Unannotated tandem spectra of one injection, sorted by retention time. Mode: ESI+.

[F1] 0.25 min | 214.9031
masses: [212.0094,204.9293,203.0023,202.0195,200.0283,200.0212,199.9457,198.9376,198.0647,197.0880,193.0026,188.9487,183.0077,174.0049,172.9381,171.9893,170.9313,168.9310,168.0011,162.9958,162.0038,161.1007,158.9306,154.9638,144.9821,144.0753,143.9941,134.9116,133.9747,132.8987,129.9759,126.9891,125.9869,112.9330,96.8774,84.9657]
heights: [34,24,42,34,31,38,35,51,37,23,32,27,42,36,41,25,27,27,26,24,27,25,51,25,34,34,26,39,38,32,27,29,100,25,34,44]

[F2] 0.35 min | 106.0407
masses: [104.1037,103.0534]
heights: [100,39]

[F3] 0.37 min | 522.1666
masses: [486.1611,456.9925,444.9855,420.1162,410.9922,391.0154,387.0194,365.1157,361.0693,351.0056,334.0926,325.1070,323.9919,320.0563,316.9839,308.1596,306.9659,289.0952,277.2272,273.8708,267.0240,262.8743,206.0079,203.9421,182.9917,182.0748,165.0529,164.0521,154.0289,147.0457,146.9057,137.0561,136.0747,132.1039,121.9711,91.0499]
heights: [31,32,53,32,46,44,36,51,49,45,30,35,36,41,36,35,44,34,40,28,41,47,37,31,48,45,37,38,53,56,36,39,47,100,40,47]

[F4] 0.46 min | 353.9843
masses: [352.2913,352.1172,351.3232,351.2886,336.9941,336.2748,316.0418,312.0308,311.2238,311.0237,307.2307,300.9181,295.1154,295.0778,295.0197,293.1051,282.0492,270.0600,268.0263,266.0280,251.8406,251.0075,218.1944,218.1738,208.9921,205.9934,204.9977,199.0996,194.0020,172.1773,166.0860,164.9198,161.0629,161.0123,160.1398,120.0771]
heights: [89,33,31,100,28,37,26,43,30,25,38,25,18,8,68,31,32,28,37,35,26,24,33,24,31,15,27,21,30,32,27,31,36,41,42,28]

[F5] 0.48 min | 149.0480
masses: [138.1204,132.0008,130.0098,128.1669,124.1079,121.0604,120.1075,111.1003,107.0472,106.0632,103.0513]
heights: [44,11,29,18,41,32,100,43,25,36,36]

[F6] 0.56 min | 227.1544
masses: [225.1068,225.0618,216.0330,213.7981,213.1264,210.1501,209.1036,207.1345,204.8978,193.0909,186.9586,185.1921,184.9079,182.0074,179.0632,168.0603,166.1180,166.0885,158.8803,146.0961,143.9605,143.0093,126.9553,107.0843]
heights: [35,57,55,13,51,39,49,37,22,38,100,45,45,44,36,55,53,54,46,37,30,28,54,55]

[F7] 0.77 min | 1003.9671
masses: [955.8738,949.7491,947.5914,944.9923,944.7938,944.1393,943.9758,940.9682,934.7820,933.6688,927.3915,921.9993,916.4421,901.8723,898.8685,894.3038,866.7084,828.8369,826.3006,824.1624,823.7225,818.8519,814.8873,773.9647,746.6920,629.8587,613.7601,506.4572,456.4606,439.6529,410.1150,384.2054,107.0330]
heights: [47,10,27,50,28,33,100,21,10,18,24,51,29,37,40,38,28,62,48,5,45,40,39,18,41,36,34,38,30,15,5,41,44]

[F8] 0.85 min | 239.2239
masses: [237.1296,237.0836,237.0622,237.0223,223.1286,223.0335,221.0318,219.0243,197.0717,193.1133,187.1121,181.0423,177.9413,172.9643,170.9860,154.9565,149.0045,136.9326,133.0824,128.0635,125.0966,109.0977]
heights: [59,64,41,32,68,78,49,83,70,68,43,65,45,42,64,51,48,65,57,100,80,48]

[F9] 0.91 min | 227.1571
masses: [225.1127,211.1093,209.1500,209.1274,208.2677,208.1615,208.0667,207.1462,190.0528,188.9433,186.9545,185.9867,183.1397,183.0320,179.0607,167.0686,166.9734,163.1483,163.1077,158.1513,157.9925,155.0705,152.9759,149.1041,137.0188,127.0744,114.0880,109.0936,93.0682]
heights: [100,55,37,53,8,30,34,26,55,45,37,40,9,49,41,56,40,64,67,40,60,47,28,52,40,47,56,41,69]

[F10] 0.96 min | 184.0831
masses: [169.0913,166.0513,165.0884,163.9397,159.9634,157.0893,156.1154,155.0753,151.0716,145.9446,145.9205,141.9591,139.9697,116.1127,114.0545,98.9689]
heights: [98,74,74,84,40,45,45,95,74,50,88,60,64,100,83,76]

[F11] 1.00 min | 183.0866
masses: [181.0728,167.0711,166.0613,165.0904,163.0593,160.9820,159.9668,156.9920,146.9948,144.0466,143.9344,141.9583,137.0560,131.9734,129.0224,125.0943,123.0469,118.9565,116.9872]
heights: [51,49,38,47,38,34,100,54,38,69,33,98,52,60,45,39,55,50,49]

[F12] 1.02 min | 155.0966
masses: [140.0403,121.0254,111.0185]
heights: [51,27,100]

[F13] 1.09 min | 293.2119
masses: [291.2512,291.1542,291.0983,276.3331,276.2305,273.2386,255.0089,235.0532,232.0482,219.2128,206.2249,204.0273,202.1554,193.9078,180.0768,161.1412,161.0584,160.1335,159.0536,143.1285,142.1208,140.1088,112.1075]
heights: [35,36,28,12,39,36,25,24,25,26,33,22,38,33,35,34,100,83,33,21,33,27,40]

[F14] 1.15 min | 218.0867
masses: [201.0052,196.0670,181.0876,174.9881,167.0710,128.9839,111.0395,98.1075]
heights: [44,100,58,55,73,58,66,39]

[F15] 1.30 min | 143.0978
masses: [141.0571,140.9481,126.0999,125.9816,125.0960,123.0458,122.0235,117.9642,114.0863]
heights: [53,67,100,82,47,67,100,70,91]

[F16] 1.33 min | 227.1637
masses: [225.1069,225.0647,223.0419,209.1500,209.0637,208.0520,199.0010,186.9566,183.1105,172.9875,162.0796,145.9540,127.1100,125.0563,123.0811,114.0863,100.9267,97.0634]
heights: [51,26,44,51,55,38,58,100,54,46,67,40,51,51,59,42,55,62]

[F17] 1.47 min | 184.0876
masses: [182.0799,165.0894,159.9739,154.0608,153.0521,148.9655,147.0720,145.1019,142.1396,141.9575,119.0824,114.9490,113.9589,98.9669,97.9672]
heights: [37,68,48,36,36,35,49,39,12,35,35,26,34,39,100]

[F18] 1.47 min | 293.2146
masses: [291.1897,291.0845,273.2219,264.1693,255.9312,234.9096,233.0799,229.9880,218.9887,187.0820,181.0876,179.0606,164.9708,161.9809,161.1335,161.0573,160.1334,158.9280,142.1182,140.1063,134.0690,111.0395,107.0905]
heights: [10,85,55,45,26,43,56,54,40,54,49,99,46,22,14,52,100,43,74,17,47,39,49]

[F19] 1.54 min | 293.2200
masses: [291.2503,291.1864,291.1218,291.0871,275.2157,274.2097,263.9656,259.2178,237.2305,231.9753,187.0493,180.0714,179.0654,172.1250,167.9210,161.0855,161.0585,160.1497,160.1305,149.9679,147.9591,139.0415,126.1494,124.1101,123.0393,102.0858,100.0728]
heights: [30,21,24,100,29,9,30,19,34,30,25,17,30,34,21,12,51,24,85,20,21,34,4,28,52,23,26]

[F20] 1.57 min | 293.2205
masses: [291.1729,291.1383,277.1872,276.1312,274.2164,274.0879,235.0897,193.0330,183.0965,177.0530,171.8719,165.0553,162.0596,161.0553,160.1325,159.8829,148.8465,147.0407,142.1278,139.9863,139.0389,133.0571,124.0503,123.0434,115.0472,109.9412,90.0479]
heights: [10,23,23,22,34,20,26,31,23,16,28,31,32,28,100,22,5,14,23,17,44,33,25,81,27,21,34]

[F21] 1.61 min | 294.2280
masses: [255.8895,237.0647,211.1204,208.0146,207.0656,193.9518,183.0908,181.0151,176.9521,161.1358,160.1346,135.0154,93.9553]
heights: [24,19,20,3,23,35,24,39,40,27,100,26,14]

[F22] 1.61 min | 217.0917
masses: [183.1016,181.0794,176.9997,161.8237,156.0780]
heights: [100,91,97,14,57]

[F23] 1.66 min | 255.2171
masses: [253.1116,246.0939,239.1441,237.2295,237.2059,235.2116,232.9067,215.9803,193.1269,192.0525,183.9268,153.1284,153.0176,78.0316]
heights: [100,67,53,67,56,80,56,68,39,59,77,56,33,9]

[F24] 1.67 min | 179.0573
masses: [161.0526,159.0058,158.9631,142.1111,140.9178,135.0803,131.9985,131.0034,111.0395]
heights: [78,74,69,33,37,80,72,100,80]

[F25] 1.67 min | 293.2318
masses: [291.2372,291.1693,291.1014,276.0913,254.9546,250.0214,247.9675,247.1065,243.0345,237.1538,223.0480,214.9141,194.8788,183.0102,177.8535,162.9271,162.0518,161.1352,160.9617,160.1572,160.1310,142.1199,139.0435,131.0011,129.1014,126.1672,123.0415,89.9346]
heights: [24,24,16,22,30,16,38,26,28,19,30,26,16,27,16,15,26,47,11,8,100,26,37,22,9,41,55,24]

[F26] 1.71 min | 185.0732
masses: [183.1314,183.0961,170.0606,165.0909,165.0526,163.9371,155.0752,141.9584,137.0582,133.9976,133.0248,130.0665,123.0900,123.0503,110.0330,99.0441,98.1095,97.9853,93.0297]
heights: [64,73,28,38,35,39,60,83,100,47,47,62,40,65,34,46,23,33,38]

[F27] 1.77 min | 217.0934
masses: [201.0022,199.9906,199.1331,192.9941,183.0964,175.9978,172.0570,148.1697,147.0092,141.0478,134.0275,128.9499,110.0079,97.0635]
heights: [56,81,56,58,47,66,71,34,77,60,69,69,100,68]

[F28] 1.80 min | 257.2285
masses: [255.2185,255.1231,240.1515,239.1413,235.1323,223.1343,221.1854,219.2097,213.9582,202.1269,197.0938,188.0278,174.0521,148.1674,145.9133,116.9614,105.0326]
heights: [69,47,78,73,20,66,85,71,69,37,100,64,100,29,61,59,68]

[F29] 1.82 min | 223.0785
masses: [221.0771,207.1432,196.0726,147.8405,142.9689,135.0017,114.9938,109.0602,100.8908]
heights: [100,73,68,10,76,71,66,61,66]

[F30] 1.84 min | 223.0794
masses: [221.2536,207.0546,192.2182,189.9705,183.9566,182.9654,179.0474,174.9961,170.0893,155.9913,138.9709,137.0630,130.9967,127.1125,114.9960,100.1008]
heights: [51,67,11,69,100,76,53,80,60,93,75,98,58,84,89,75]

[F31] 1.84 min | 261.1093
masses: [259.0450,245.0244,230.0788,224.0481,210.1532,206.1420,205.0861,200.1963,194.1240,169.0216,155.0655,121.9424]
heights: [35,47,68,79,81,75,100,70,88,65,72,9]

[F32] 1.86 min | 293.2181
masses: [277.1342,274.2263,271.0061,250.9760,249.0848,233.1196,233.0741,209.1158,182.0774,165.0502,161.1348,160.1315,155.1250,147.0395,142.1207,139.1094,139.0376,123.1122,120.0815,115.0536,111.0123,105.0368]
heights: [20,26,28,25,20,25,18,19,11,6,23,100,8,21,18,27,77,26,19,16,29,21]

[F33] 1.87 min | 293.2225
masses: [291.1220,291.0833,274.0780,273.2516,273.2202,247.1035,236.0733,235.7493,235.0074,222.0329,208.0695,207.0631,205.0918,166.0617,165.0497,163.0390,161.1355,161.0559,160.1349,139.0408,133.0617,124.0653,123.0946,123.0791,123.0430]
heights: [19,42,31,9,27,8,20,8,30,21,21,49,7,25,25,15,53,26,100,45,25,13,19,33,98]

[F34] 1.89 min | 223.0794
masses: [221.1350,221.0847,204.0441,200.9910,198.9787,191.8760,189.0224,187.1282,180.1274,179.1192,176.0718,175.0407,165.0475,161.1385,161.0526,156.0284,151.0128,149.9971,141.9569,139.9650,133.0065,131.9848,122.1072,109.0602,100.9308,93.9457,87.8871,86.0219]
heights: [75,57,66,77,68,98,71,52,96,70,80,80,79,89,82,75,20,71,93,71,82,70,100,75,91,77,100,79]

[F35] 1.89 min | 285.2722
masses: [285.2731,283.1529,283.0861,279.1719,278.9991,269.1089,267.1374,265.1698,265.1406,264.0173,255.1390,247.2410,227.1147,225.1066,223.0927,191.0609,187.9622,179.0712,163.1075,161.9682,158.0536,154.1275,152.1130,149.1355,101.0588]
heights: [57,34,36,32,26,29,22,34,28,11,29,28,19,22,100,10,37,29,35,4,26,26,37,42,24]

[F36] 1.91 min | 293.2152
masses: [291.2101,291.1523,291.0919,290.9792,255.0309,249.0755,245.1395,242.1324,231.1212,220.9309,208.0722,207.0714,205.0802,189.0552,187.0438,179.0792,171.1133,169.0551,165.0680,163.0389,161.0552,160.1338,160.0741,159.1187,148.0464,147.0417,142.1206,142.0969,140.0404,139.0398,136.0767,127.0316,119.0477,117.0539,105.0754,102.0898]
heights: [26,19,22,28,16,15,16,23,28,20,21,25,19,18,26,22,16,21,22,28,25,100,32,20,29,24,16,21,17,62,16,20,29,27,25,22]

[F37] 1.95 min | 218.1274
masses: [201.0065,200.0919,193.0052,183.1069,176.0057,157.1192,144.0800,128.9816]
heights: [42,59,53,52,43,48,100,41]

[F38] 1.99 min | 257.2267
masses: [255.2345,255.1264,255.0851,241.1087,240.9622,239.0241,238.0958,232.0724,231.0790,219.0242,197.1247,196.1033,195.1158,183.1019,165.0476,155.0357,153.0793,139.0342,133.1007,119.0803]
heights: [97,64,63,22,49,58,63,100,64,54,76,80,66,90,73,69,58,83,64,61]

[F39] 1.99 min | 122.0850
masses: [122.0921]
heights: [100]

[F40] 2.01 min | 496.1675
masses: [431.2431,406.9630,398.9651,346.0230,327.0437,324.9560,311.1010,310.1223,309.3483,308.9354,299.1359,299.1087,295.1222,282.1161,267.1245,254.0722,225.1008,224.0510,223.0988,220.9577,185.0813,164.9121,153.0571,140.0428]
heights: [28,27,23,27,27,19,23,10,10,15,12,28,19,8,34,27,22,22,29,27,100,26,39,21]

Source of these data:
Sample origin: Homo sapiens
Instrument: maXis
Extract: ethanol-water (1:1)
Material: skin swab
Method: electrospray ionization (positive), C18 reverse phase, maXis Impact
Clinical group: healthy
Data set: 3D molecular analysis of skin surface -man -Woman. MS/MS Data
